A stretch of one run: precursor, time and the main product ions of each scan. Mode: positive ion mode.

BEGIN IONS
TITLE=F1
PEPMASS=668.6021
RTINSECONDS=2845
668.593 100
537.265 45
437.204 39
164.920 35
597.246 35
598.229 34
599.281 31
665.501 31
379.108 28
494.767 28
135.006 26
198.971 26
665.217 26
214.951 26
END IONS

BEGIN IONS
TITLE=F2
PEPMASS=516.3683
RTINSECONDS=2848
516.367 100
513.414 85
158.966 60
514.401 51
415.245 44
514.328 42
152.871 40
177.108 38
473.280 37
387.206 36
244.168 36
296.193 36
378.272 36
298.205 35
END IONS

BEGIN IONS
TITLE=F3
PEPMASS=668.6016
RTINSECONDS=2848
668.600 100
597.244 62
529.240 62
665.513 50
666.480 45
601.481 44
665.236 43
146.156 42
530.258 38
599.248 36
169.036 36
599.304 36
395.844 35
542.228 35
END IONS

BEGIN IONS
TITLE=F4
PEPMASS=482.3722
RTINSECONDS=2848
124.931 100
323.226 87
479.211 85
228.138 79
282.061 76
359.247 68
313.255 67
466.341 67
175.095 64
182.053 61
224.235 60
465.401 60
200.104 57
414.223 57
END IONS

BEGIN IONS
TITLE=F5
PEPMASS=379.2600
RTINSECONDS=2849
106.064 100
212.034 78
184.082 72
377.366 72
244.921 68
377.312 68
363.355 63
111.042 62
239.090 58
241.034 58
317.284 58
377.341 58
329.029 55
251.087 54
END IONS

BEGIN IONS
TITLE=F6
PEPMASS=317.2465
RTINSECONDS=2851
317.247 100
312.299 15
315.243 14
315.183 12
266.256 11
78.909 10
276.036 10
315.141 10
275.155 9
287.137 8
216.098 7
315.381 5
279.240 4
235.043 4
END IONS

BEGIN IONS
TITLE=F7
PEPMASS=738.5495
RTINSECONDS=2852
738.550 100
537.281 30
736.950 29
691.500 28
430.916 25
704.284 24
97.096 23
268.109 21
265.264 21
191.031 20
669.666 20
294.935 19
379.244 19
242.926 18
END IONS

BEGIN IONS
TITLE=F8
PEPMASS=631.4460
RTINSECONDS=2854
629.422 100
584.781 83
547.305 80
579.529 77
577.888 75
546.769 74
628.102 71
629.301 71
567.155 68
282.178 67
495.010 67
464.154 63
514.803 62
587.266 62
END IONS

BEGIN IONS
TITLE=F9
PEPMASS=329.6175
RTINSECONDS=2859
196.982 100
297.919 76
210.958 71
320.280 71
266.026 69
286.922 69
299.137 69
290.008 68
267.925 67
306.904 67
210.889 66
256.974 66
268.269 66
325.138 66
END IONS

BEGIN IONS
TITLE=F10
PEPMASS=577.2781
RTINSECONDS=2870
538.253 100
577.271 54
142.939 51
502.236 47
556.241 42
566.100 35
301.121 35
349.816 35
238.019 34
328.871 34
476.127 33
515.719 32
565.773 32
501.424 31
END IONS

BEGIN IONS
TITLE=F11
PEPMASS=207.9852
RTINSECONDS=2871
184.972 100
138.967 77
185.118 70
167.110 70
176.988 53
156.976 45
174.955 40
177.127 40
168.923 37
175.116 36
176.112 36
175.203 35
52.030 35
178.107 35
END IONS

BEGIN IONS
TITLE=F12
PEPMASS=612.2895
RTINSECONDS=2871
589.271 100
485.260 40
571.270 40
557.038 38
591.892 38
277.085 37
478.290 36
570.261 36
438.236 35
590.278 35
395.297 34
540.799 34
544.787 34
553.225 34
END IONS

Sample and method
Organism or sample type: Mus musculus
Acquired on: maXis
Study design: Mass spectrometry of mouse samples from a maternal immune stimulation model of autism. Samples cover feces, intestine, cecum, brain and serum, plus plant feed and control runs.
Material: feces
Study: Autism MIA mouse model 20140808
